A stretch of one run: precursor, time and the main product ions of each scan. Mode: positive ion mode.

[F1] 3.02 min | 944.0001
m/z:
768.852, 711.862, 598.674, 576.544, 569.678, 529.944, 524.706, 515.794, 437.707, 408.798, 388.057, 338.093, 239.093, 225.040, 220.055, 136.074, 129.968, 107.971
Abundance:
51, 49, 57, 64, 72, 59, 85, 44, 72, 57, 66, 100, 72, 61, 80, 62, 61, 62

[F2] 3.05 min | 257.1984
m/z:
202.096, 184.060, 171.100, 163.145, 162.939, 153.006, 145.050, 142.120, 124.117, 123.115, 116.107, 102.084, 95.120
Abundance:
33, 40, 41, 44, 33, 34, 53, 51, 37, 100, 81, 45, 55

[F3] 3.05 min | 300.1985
m/z:
271.906, 245.150, 228.120, 227.139, 216.120, 203.136, 202.107, 196.075, 184.138, 171.066, 162.969, 159.062, 147.053, 145.048, 143.094, 123.110, 102.094, 99.045
Abundance:
32, 39, 52, 34, 57, 41, 97, 30, 35, 36, 31, 56, 34, 95, 100, 45, 36, 33

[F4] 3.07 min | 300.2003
m/z:
216.120, 202.106, 175.903, 169.086, 162.073, 159.063, 156.099, 145.046, 143.091, 127.947, 126.057, 123.111, 123.079, 123.053, 121.095, 116.105, 115.059, 115.037
Abundance:
22, 100, 23, 26, 22, 42, 20, 86, 44, 22, 20, 32, 25, 22, 21, 54, 23, 25

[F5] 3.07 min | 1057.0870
m/z:
945.003, 943.994, 909.591, 854.958, 746.390, 656.320, 648.643, 641.369, 595.750, 587.718, 544.977, 520.760, 433.872, 389.245, 243.079, 136.092, 136.070, 107.962
Abundance:
58, 89, 28, 31, 29, 31, 34, 32, 38, 36, 31, 31, 34, 27, 38, 31, 100, 36

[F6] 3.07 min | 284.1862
m/z:
228.123, 203.112, 202.108, 184.917, 170.089, 156.104, 146.050, 145.047, 144.068, 143.089, 124.119, 123.117, 103.096, 102.089, 101.024, 99.042, 95.086, 85.070
Abundance:
12, 21, 92, 16, 12, 17, 13, 100, 11, 17, 13, 46, 12, 41, 11, 23, 12, 13

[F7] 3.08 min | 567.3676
m/z:
485.282, 454.938, 445.243, 362.284, 327.231, 324.221, 284.190, 226.910, 203.099, 203.059, 202.104, 152.954, 147.055, 145.047, 123.121, 122.971, 111.955, 47.039
Abundance:
100, 27, 25, 35, 35, 30, 47, 29, 27, 28, 86, 26, 27, 25, 28, 26, 28, 33

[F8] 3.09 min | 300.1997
m/z:
228.141, 226.952, 216.123, 202.105, 188.018, 184.130, 165.116, 162.972, 151.074, 150.090, 145.048, 136.083, 123.115, 104.093, 102.086, 99.042, 85.892, 77.037
Abundance:
54, 39, 35, 100, 46, 51, 45, 35, 38, 37, 82, 41, 38, 40, 62, 50, 41, 35

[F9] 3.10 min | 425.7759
m/z:
357.211, 319.376, 285.693, 285.186, 227.133, 210.122, 203.107, 202.107, 184.133, 167.106, 166.161, 162.075, 156.091, 153.072, 145.048, 143.096, 123.115, 102.020
Abundance:
32, 30, 64, 52, 30, 30, 48, 95, 91, 31, 30, 44, 33, 34, 93, 40, 100, 34

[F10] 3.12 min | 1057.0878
m/z:
946.259, 944.989, 943.971, 922.967, 922.006, 877.606, 796.717, 737.591, 698.821, 642.817, 588.056, 578.773, 555.177, 527.093, 184.168, 136.070, 133.978, 107.960
Abundance:
19, 27, 100, 14, 12, 13, 13, 14, 23, 24, 20, 21, 16, 12, 16, 23, 17, 13

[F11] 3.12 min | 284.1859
m/z:
245.154, 234.956, 209.128, 204.118, 202.107, 198.928, 184.909, 179.034, 145.049, 143.094, 126.052, 124.119, 123.118, 102.094, 99.043, 95.047, 80.110, 62.972
Abundance:
34, 30, 26, 27, 100, 25, 28, 32, 86, 39, 25, 23, 35, 25, 37, 39, 39, 25

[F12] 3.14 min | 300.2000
m/z:
228.124, 227.135, 218.128, 216.124, 202.104, 195.248, 184.128, 159.064, 146.053, 145.050, 123.118, 121.099, 115.037, 102.089, 100.047, 99.043, 97.990, 88.012
Abundance:
18, 21, 18, 24, 100, 21, 17, 17, 16, 63, 57, 27, 30, 90, 18, 33, 20, 17

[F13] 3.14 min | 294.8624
m/z:
245.144, 227.143, 223.089, 216.121, 203.113, 202.105, 196.125, 187.116, 163.101, 145.047, 144.063, 143.095, 143.090, 137.958, 123.116, 115.066, 115.044, 99.043
Abundance:
47, 30, 33, 40, 27, 100, 29, 27, 26, 95, 35, 64, 30, 31, 60, 30, 36, 24

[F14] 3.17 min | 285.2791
m/z:
271.168, 228.120, 209.188, 203.116, 202.101, 185.117, 183.111, 162.977, 160.930, 149.126, 145.046, 144.063, 143.095, 123.112, 108.093, 99.043, 93.059, 69.886
Abundance:
45, 40, 42, 100, 87, 43, 34, 48, 39, 28, 93, 31, 63, 32, 40, 44, 46, 35

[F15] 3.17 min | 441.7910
m/z:
385.723, 365.276, 314.115, 302.201, 256.935, 234.182, 232.971, 216.123, 214.108, 202.104, 167.153, 160.075, 159.899, 135.932, 123.117, 112.972, 104.913, 102.088
Abundance:
56, 44, 40, 43, 35, 51, 48, 78, 40, 49, 47, 47, 47, 46, 45, 53, 70, 100

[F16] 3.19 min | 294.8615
m/z:
262.071, 233.959, 216.134, 203.111, 202.105, 184.167, 167.995, 159.061, 156.099, 145.048, 143.093, 125.895, 123.116, 121.082, 102.090, 102.044, 99.041, 94.075
Abundance:
23, 18, 22, 24, 49, 18, 20, 31, 23, 100, 36, 19, 46, 19, 95, 18, 47, 23

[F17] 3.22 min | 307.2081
m/z:
245.883, 228.125, 223.012, 217.121, 216.124, 203.108, 202.106, 159.066, 147.855, 145.048, 127.043, 124.119, 123.115, 118.902, 116.104, 113.053, 107.936, 102.092
Abundance:
16, 26, 16, 15, 27, 24, 85, 44, 18, 61, 15, 14, 100, 14, 49, 18, 18, 28

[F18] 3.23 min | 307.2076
m/z:
242.141, 216.127, 204.108, 202.106, 198.182, 184.094, 165.103, 160.058, 159.064, 146.113, 145.049, 123.116, 117.108, 116.106, 115.038, 101.020, 99.043, 97.092
Abundance:
16, 23, 13, 44, 12, 12, 13, 12, 20, 22, 61, 48, 15, 100, 34, 12, 26, 15

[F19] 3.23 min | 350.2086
m/z:
282.921, 245.144, 244.142, 238.121, 216.118, 204.098, 203.109, 202.106, 194.054, 182.093, 147.072, 145.050, 143.092, 123.116, 111.970, 102.089, 99.041, 91.050
Abundance:
19, 16, 16, 54, 24, 15, 19, 33, 15, 29, 15, 37, 100, 27, 16, 22, 26, 19

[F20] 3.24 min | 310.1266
m/z:
237.897, 237.035, 233.068, 215.081, 213.040, 204.907, 202.106, 197.043, 177.066, 158.065, 145.045, 128.073, 123.119, 123.057, 117.120, 116.039, 106.087, 102.090
Abundance:
54, 54, 48, 52, 100, 53, 63, 51, 52, 52, 64, 59, 54, 53, 48, 61, 56, 49

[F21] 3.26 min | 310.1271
m/z:
248.057, 246.127, 240.933, 239.080, 234.054, 225.958, 214.122, 212.057, 210.050, 205.968, 204.100, 203.112, 202.110, 191.085, 172.114, 153.992, 123.117, 121.091
Abundance:
51, 53, 66, 51, 48, 57, 45, 58, 76, 47, 60, 52, 44, 87, 55, 51, 100, 56

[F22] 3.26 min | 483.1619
m/z:
322.814, 293.061, 292.055, 291.050, 289.036, 276.038, 275.041, 274.044, 273.041, 271.022, 248.035, 246.017, 201.912, 155.085, 154.089, 145.049, 141.069, 96.991
Abundance:
13, 22, 14, 67, 28, 12, 41, 26, 100, 28, 10, 11, 12, 11, 10, 13, 13, 10

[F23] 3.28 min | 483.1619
m/z:
455.048, 298.036, 294.057, 293.049, 291.054, 286.343, 276.033, 275.042, 273.041, 271.026, 263.035, 259.731, 209.828, 180.096, 155.078, 153.072, 125.911, 45.056
Abundance:
11, 11, 13, 13, 60, 12, 15, 43, 100, 33, 15, 17, 14, 13, 15, 17, 11, 13

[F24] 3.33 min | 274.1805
m/z:
256.170, 229.134, 217.042, 216.939, 208.923, 198.918, 198.123, 188.007, 186.118, 185.121, 184.115, 170.091, 158.992, 146.048, 145.049, 137.001, 127.102, 110.147
Abundance:
26, 69, 36, 32, 25, 30, 31, 35, 51, 100, 45, 28, 31, 28, 35, 26, 32, 29

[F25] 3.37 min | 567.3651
m/z:
567.357, 527.326, 517.341, 486.289, 485.285, 453.941, 395.479, 327.224, 314.828, 288.925, 202.108, 166.155, 159.987, 146.048, 142.054, 123.139, 123.118, 93.122
Abundance:
56, 49, 53, 58, 100, 49, 48, 48, 64, 49, 99, 54, 56, 59, 55, 57, 75, 69

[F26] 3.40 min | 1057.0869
m/z:
945.168, 945.030, 943.994, 871.319, 854.399, 772.293, 768.100, 766.755, 740.680, 651.739, 570.941, 495.511, 477.794, 385.887, 310.124, 212.059, 136.073, 96.899
Abundance:
52, 38, 70, 43, 41, 39, 39, 62, 39, 39, 58, 50, 43, 55, 47, 52, 100, 37

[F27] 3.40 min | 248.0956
m/z:
243.066, 242.071, 223.068, 214.074, 213.064, 203.127, 201.123, 196.942, 194.078, 193.057, 182.040, 165.026, 146.060, 141.045, 137.025, 136.071, 134.098, 124.097
Abundance:
67, 24, 33, 100, 73, 43, 25, 26, 34, 25, 31, 22, 24, 27, 61, 27, 24, 27

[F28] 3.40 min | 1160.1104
m/z:
930.582, 847.605, 829.800, 822.723, 744.672, 741.866, 629.143, 324.378, 310.138, 242.831, 241.069, 240.088, 239.088, 238.988, 201.033, 183.046, 181.043, 125.987
Abundance:
9, 8, 8, 8, 10, 7, 9, 8, 7, 8, 26, 16, 100, 7, 8, 8, 11, 10

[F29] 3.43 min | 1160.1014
m/z:
945.028, 901.707, 874.735, 837.806, 777.545, 768.652, 740.392, 727.736, 501.202, 329.106, 321.135, 315.178, 241.183, 241.065, 240.088, 239.086, 207.112, 190.035
Abundance:
13, 17, 19, 16, 15, 15, 18, 17, 15, 12, 15, 13, 14, 35, 12, 100, 17, 12

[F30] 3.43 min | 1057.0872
m/z:
944.963, 944.342, 943.988, 939.089, 786.746, 739.721, 732.975, 720.698, 694.758, 685.873, 684.831, 670.897, 606.731, 380.068, 305.146, 219.754, 176.035, 132.991
Abundance:
44, 21, 100, 21, 23, 23, 21, 27, 23, 22, 32, 19, 21, 39, 25, 45, 25, 31

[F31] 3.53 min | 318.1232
m/z:
292.068, 274.957, 260.044, 246.892, 230.039, 227.147, 197.083, 167.088, 167.060, 158.097, 157.003, 155.069, 153.055, 145.049, 143.095, 123.123, 121.065, 107.044
Abundance:
100, 32, 37, 38, 30, 32, 48, 45, 31, 38, 42, 46, 42, 31, 58, 42, 38, 30

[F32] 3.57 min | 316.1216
m/z:
316.122, 301.136, 262.055, 261.052, 260.080, 260.056, 238.050, 202.108, 199.133, 185.942, 168.036, 163.104, 154.027, 128.012, 119.093, 115.042, 105.048, 102.979
Abundance:
36, 36, 44, 33, 39, 33, 40, 100, 47, 47, 48, 63, 45, 41, 34, 36, 43, 41

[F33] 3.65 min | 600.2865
m/z:
552.292, 412.116, 320.133, 301.130, 298.916, 286.154, 270.125, 268.151, 251.114, 245.135, 236.095, 225.090, 223.120, 209.099, 160.055, 152.942, 138.138, 83.882
Abundance:
31, 30, 57, 30, 29, 100, 39, 27, 29, 48, 30, 30, 29, 29, 28, 29, 35, 39

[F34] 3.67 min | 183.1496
m/z:
168.060, 157.970, 157.083, 156.079, 138.970, 136.925, 133.980, 122.057, 120.953, 101.946, 98.983
Abundance:
11, 20, 7, 12, 23, 24, 6, 25, 26, 24, 100

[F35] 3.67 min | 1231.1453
m/z:
648.618, 337.131, 313.118, 312.667, 312.118, 311.212, 311.128, 310.124, 288.026, 278.227, 267.080, 258.104, 250.046, 224.885, 185.117, 114.998, 97.087, 96.075
Abundance:
6, 4, 4, 4, 12, 6, 31, 100, 5, 5, 5, 4, 6, 5, 4, 5, 6, 6

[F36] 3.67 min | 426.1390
m/z:
408.108, 382.852, 363.122, 314.807, 311.131, 290.983, 242.075, 236.894, 211.038, 202.099, 198.087, 191.032, 187.015, 166.978, 160.065, 145.047, 124.894, 123.117
Abundance:
83, 45, 49, 38, 100, 49, 43, 43, 37, 61, 48, 42, 44, 47, 42, 39, 38, 54

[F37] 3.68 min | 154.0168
m/z:
154.018, 124.999, 101.003, 99.000, 91.040
Abundance:
86, 46, 48, 85, 100

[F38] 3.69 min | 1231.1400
m/z:
990.461, 312.130, 311.254, 311.128, 310.123, 96.078
Abundance:
4, 10, 3, 25, 100, 3

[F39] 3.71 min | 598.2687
m/z:
596.319, 381.260, 374.863, 314.154, 310.132, 303.948, 293.153, 292.148, 270.152, 268.134, 267.105, 257.104, 253.139, 240.120, 239.118, 225.139, 221.096, 210.079
Abundance:
21, 23, 22, 21, 46, 22, 25, 22, 26, 24, 35, 22, 23, 49, 100, 21, 23, 23

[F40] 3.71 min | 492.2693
m/z:
478.143, 359.067, 358.069, 341.245, 313.385, 312.120, 311.127, 310.125, 292.116, 237.078, 227.204, 213.253, 213.037, 184.031, 97.085, 96.080, 93.060, 74.056
Abundance:
5, 4, 4, 4, 5, 6, 24, 100, 8, 5, 4, 4, 20, 4, 6, 15, 5, 4

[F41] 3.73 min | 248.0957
m/z:
243.074, 242.059, 235.066, 223.065, 222.056, 214.071, 213.064, 203.065, 193.053, 182.040, 155.026, 137.022, 131.972, 130.061, 128.031, 118.035, 107.045, 100.909
Abundance:
100, 69, 39, 97, 46, 86, 61, 49, 33, 81, 30, 85, 30, 29, 28, 32, 34, 29

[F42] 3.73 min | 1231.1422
m/z:
312.121, 311.126, 310.124, 96.078
Abundance:
16, 27, 100, 5

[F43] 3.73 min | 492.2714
m/z:
460.170, 440.157, 356.823, 336.871, 312.122, 311.123, 310.124, 292.114, 266.072, 213.037, 205.092, 191.170, 188.772, 185.128, 131.990, 123.926, 121.841, 96.079
Abundance:
10, 9, 9, 9, 18, 31, 100, 10, 11, 11, 9, 9, 9, 9, 10, 11, 10, 37

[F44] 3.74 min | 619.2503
m/z:
504.886, 421.989, 389.823, 346.162, 316.848, 312.125, 311.123, 310.125, 306.988, 297.105, 287.132, 238.228, 221.051, 213.035, 117.073, 110.066, 96.079, 95.900
Abundance:
5, 6, 5, 5, 5, 17, 27, 100, 5, 6, 5, 7, 5, 7, 5, 6, 9, 6

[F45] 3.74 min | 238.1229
m/z:
216.933, 214.921, 211.098, 202.954, 196.111, 191.107, 183.095, 182.095, 182.011, 165.068, 158.989, 154.059, 144.874, 139.957, 138.991, 137.029, 115.054, 104.044
Abundance:
36, 42, 35, 42, 32, 40, 37, 57, 55, 100, 49, 39, 35, 19, 47, 51, 36, 83

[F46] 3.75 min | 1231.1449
m/z:
1053.129, 1005.312, 927.410, 542.892, 313.120, 312.114, 311.126, 310.211, 310.124, 238.222, 233.776, 209.044, 96.085, 64.072
Abundance:
4, 3, 3, 3, 3, 14, 31, 3, 100, 3, 4, 3, 4, 3

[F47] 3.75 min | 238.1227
m/z:
210.125, 203.073, 195.103, 194.097, 191.084, 183.100, 182.096, 181.936, 178.901, 168.925, 151.964, 134.943, 132.077, 132.050, 117.069, 115.048, 102.042, 89.959
Abundance:
33, 29, 32, 29, 24, 24, 100, 31, 28, 28, 28, 31, 24, 31, 36, 31, 33, 30

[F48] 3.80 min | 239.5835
m/z:
210.090, 205.937, 193.096, 192.855, 182.093, 178.085, 167.043, 153.065, 152.035, 137.020, 132.048, 127.034, 117.069, 116.061, 115.052, 109.026, 105.068, 104.048
Abundance:
72, 34, 44, 29, 96, 34, 41, 36, 32, 70, 34, 29, 34, 34, 100, 33, 28, 79

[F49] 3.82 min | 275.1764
m/z:
275.174, 244.152, 243.152, 230.131, 229.132, 224.137, 211.119, 200.103, 188.863, 178.084, 174.073, 162.055, 148.074, 147.064, 134.057, 133.050, 132.043, 94.923
Abundance:
33, 22, 11, 19, 100, 9, 9, 11, 9, 20, 14, 9, 12, 29, 13, 29, 21, 9

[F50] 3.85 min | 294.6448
m/z:
274.150, 245.125, 215.087, 214.083, 186.089, 172.117, 172.075, 160.071, 154.073, 153.065, 144.078, 141.069, 130.064, 127.087, 121.085, 120.078, 103.052, 98.055
Abundance:
16, 29, 16, 38, 18, 21, 59, 15, 26, 16, 37, 17, 37, 40, 18, 100, 23, 22

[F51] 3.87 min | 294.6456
m/z:
245.127, 215.115, 214.086, 206.061, 180.078, 173.081, 172.113, 172.074, 168.078, 167.073, 159.064, 144.080, 143.072, 130.066, 127.086, 120.078, 117.067, 98.060
Abundance:
27, 29, 65, 27, 24, 26, 29, 82, 42, 28, 31, 35, 28, 26, 49, 100, 30, 38

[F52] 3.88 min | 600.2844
m/z:
565.268, 564.253, 536.270, 321.145, 320.140, 297.119, 293.147, 292.141, 268.142, 253.127, 252.118, 251.118, 225.129, 224.126, 223.120, 220.100, 197.104, 193.080
Abundance:
14, 30, 15, 16, 25, 16, 16, 22, 22, 28, 29, 22, 14, 22, 100, 16, 14, 24

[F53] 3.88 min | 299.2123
m/z:
268.979, 268.134, 254.182, 252.864, 223.120, 212.143, 198.126, 197.130, 197.107, 192.080, 185.117, 184.106, 181.077, 176.212, 173.108, 154.996, 145.049, 84.960
Abundance:
54, 54, 91, 50, 52, 79, 43, 49, 90, 61, 100, 43, 44, 50, 45, 55, 52, 56

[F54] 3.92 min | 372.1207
m/z:
372.117, 280.129, 259.067, 253.067, 238.035, 232.085, 224.078, 219.123, 215.970, 208.127, 205.101, 195.078, 168.078, 156.101, 148.997, 135.026, 106.041, 97.081
Abundance:
100, 16, 18, 17, 17, 24, 17, 16, 18, 16, 17, 21, 16, 19, 22, 20, 29, 18

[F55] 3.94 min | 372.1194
m/z:
372.118, 308.147, 271.312, 257.973, 238.939, 231.164, 225.067, 224.101, 223.092, 223.055, 206.068, 191.944, 165.064, 153.087, 146.036, 141.142, 122.096, 96.076
Abundance:
100, 42, 48, 40, 40, 37, 43, 36, 36, 45, 37, 35, 95, 37, 35, 49, 40, 42

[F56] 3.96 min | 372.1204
m/z:
351.866, 309.122, 308.097, 298.187, 289.331, 277.067, 228.093, 224.086, 223.062, 222.040, 196.806, 171.788, 170.091, 142.044, 136.073, 123.022, 106.041, 96.081
Abundance:
38, 57, 63, 37, 39, 36, 46, 42, 35, 42, 39, 41, 40, 42, 50, 90, 100, 50

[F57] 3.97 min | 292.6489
m/z:
270.163, 253.132, 226.155, 225.157, 223.109, 194.093, 193.190, 183.033, 167.078, 164.993, 155.073, 144.078, 143.083, 120.077, 105.068, 103.092, 102.088, 78.888
Abundance:
100, 61, 49, 50, 45, 45, 44, 43, 46, 59, 52, 82, 52, 56, 46, 44, 51, 44

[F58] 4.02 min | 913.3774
m/z:
607.272, 606.259, 382.131, 338.113, 337.110, 333.097, 332.078, 331.085, 330.084, 329.886, 323.694, 319.998, 309.126, 292.143, 274.214, 270.152, 175.071, 145.126
Abundance:
13, 10, 13, 17, 12, 9, 11, 26, 100, 9, 9, 9, 10, 26, 10, 10, 24, 9

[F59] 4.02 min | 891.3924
m/z:
700.984, 607.311, 585.281, 584.280, 493.798, 411.155, 382.139, 337.102, 322.142, 311.215, 309.098, 308.105, 307.888, 297.123, 293.204, 270.161, 253.133, 156.945
Abundance:
27, 29, 48, 27, 32, 33, 38, 53, 28, 27, 36, 100, 30, 35, 27, 66, 49, 33

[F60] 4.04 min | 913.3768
m/z:
662.177, 643.236, 619.234, 607.282, 479.088, 382.135, 360.045, 337.110, 332.085, 331.089, 330.085, 320.233, 309.125, 292.153, 260.051, 223.895, 176.072, 175.067
Abundance:
9, 13, 13, 11, 9, 10, 10, 10, 26, 21, 100, 11, 12, 10, 13, 10, 10, 25

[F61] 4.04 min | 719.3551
m/z:
615.949, 608.282, 608.238, 607.259, 590.840, 557.233, 541.086, 493.360, 468.771, 462.954, 415.777, 387.108, 382.133, 338.127, 337.110, 293.303, 210.151, 166.937
Abundance:
39, 39, 37, 39, 36, 41, 35, 35, 42, 35, 43, 48, 95, 78, 100, 35, 40, 34

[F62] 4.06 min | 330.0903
m/z:
294.938, 294.104, 255.116, 241.060, 217.940, 205.879, 204.007, 202.101, 201.030, 198.973, 178.080, 175.069, 171.788, 171.103
Abundance:
49, 19, 21, 20, 27, 21, 23, 22, 29, 30, 25, 100, 20, 25

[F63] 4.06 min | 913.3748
m/z:
750.975, 726.674, 623.321, 608.282, 607.286, 595.265, 504.868, 499.115, 368.394, 337.124, 337.104, 332.080, 331.162, 331.087, 330.087, 292.138, 259.073, 241.063
Abundance:
23, 18, 30, 22, 18, 25, 24, 19, 18, 21, 35, 19, 25, 56, 100, 21, 21, 21

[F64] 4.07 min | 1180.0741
m/z:
1133.185, 1024.620, 945.004, 943.994, 925.671, 849.415, 825.426, 748.724, 734.680, 333.137, 260.058, 259.057, 258.888, 216.904, 175.072, 146.069, 145.032, 118.906
Abundance:
21, 19, 27, 43, 22, 18, 23, 18, 18, 17, 38, 100, 21, 18, 20, 17, 21, 19

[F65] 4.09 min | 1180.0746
m/z:
1049.291, 960.770, 948.637, 944.971, 943.991, 901.703, 849.288, 847.641, 744.559, 739.690, 714.839, 693.768, 662.285, 627.209, 260.061, 259.054, 255.301, 48.942
Abundance:
16, 21, 32, 27, 19, 15, 14, 25, 15, 20, 14, 17, 19, 19, 30, 100, 24, 16

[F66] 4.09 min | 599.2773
m/z:
560.192, 498.289, 298.126, 297.124, 289.128, 270.156, 269.156, 268.109, 263.141, 253.133, 245.771, 245.128, 240.128, 231.097, 223.125, 217.180, 217.142, 131.054
Abundance:
28, 30, 52, 39, 34, 32, 36, 30, 67, 100, 36, 42, 30, 33, 36, 30, 29, 29

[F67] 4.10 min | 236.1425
m/z:
204.081, 182.094, 150.029, 149.022, 145.884, 144.130, 143.122, 142.123, 138.047, 136.051, 124.111, 119.067, 114.887, 105.068, 99.098, 94.098, 91.052, 69.983
Abundance:
14, 12, 11, 15, 11, 13, 13, 100, 27, 29, 14, 15, 13, 11, 15, 12, 11, 12

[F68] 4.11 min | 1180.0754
m/z:
1037.038, 944.950, 943.997, 943.922, 928.848, 915.051, 831.258, 822.827, 814.723, 812.633, 567.864, 562.418, 478.805, 261.070, 260.061, 259.057, 257.126, 154.089
Abundance:
18, 17, 18, 17, 19, 18, 18, 19, 20, 17, 23, 17, 21, 17, 23, 100, 21, 23

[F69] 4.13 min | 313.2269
m/z:
313.227, 268.199, 244.070, 217.028, 198.130, 196.111, 187.132, 185.114, 184.111, 169.086, 167.087, 165.067, 160.181, 158.102, 143.076, 121.102, 107.048, 64.048
Abundance:
82, 50, 48, 55, 53, 47, 60, 48, 69, 54, 100, 50, 47, 46, 61, 52, 45, 46

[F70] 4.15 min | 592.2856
m/z:
579.295, 556.305, 413.212, 298.121, 297.122, 286.152, 278.157, 270.157, 269.122, 253.136, 248.140, 245.121, 233.141, 225.137, 218.929, 124.841, 103.082, 102.068
Abundance:
33, 35, 32, 36, 100, 38, 41, 64, 33, 28, 29, 33, 29, 43, 28, 29, 29, 28

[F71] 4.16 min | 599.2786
m/z:
569.264, 567.267, 553.265, 524.259, 404.495, 347.757, 341.740, 311.152, 310.114, 298.126, 297.119, 295.157, 287.170, 285.141, 254.122, 251.114, 245.121, 168.204
Abundance:
28, 28, 39, 34, 28, 29, 28, 30, 27, 59, 100, 30, 29, 46, 64, 27, 50, 31

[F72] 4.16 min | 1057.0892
m/z:
944.978, 943.987, 921.970, 879.683, 853.411, 797.976, 753.793, 599.800, 571.836, 487.850, 441.237, 315.136, 297.123, 285.149, 275.161, 267.135, 175.107, 136.074
Abundance:
90, 43, 41, 40, 44, 44, 37, 44, 36, 48, 44, 37, 100, 53, 36, 36, 42, 63

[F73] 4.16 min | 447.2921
m/z:
447.294, 378.785, 367.921, 353.103, 341.240, 307.173, 303.116, 299.126, 290.898, 281.904, 272.162, 216.975, 202.107, 184.168, 163.906, 132.925, 125.046, 123.121
Abundance:
100, 18, 16, 14, 18, 16, 16, 16, 16, 21, 16, 17, 15, 13, 17, 13, 17, 17

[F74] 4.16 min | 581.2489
m/z:
533.214, 477.221, 426.849, 393.677, 362.239, 321.978, 297.125, 270.156, 261.102, 261.012, 258.939, 257.104, 253.136, 246.102, 225.130, 224.912, 206.062, 186.102
Abundance:
44, 45, 48, 58, 45, 55, 67, 100, 47, 40, 45, 42, 88, 48, 39, 45, 45, 47

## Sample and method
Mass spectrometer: maXis
This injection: extract: methanol; run type: standard; dose: 10 µM
Study: NIH Pharmacologically Active Library
MassIVE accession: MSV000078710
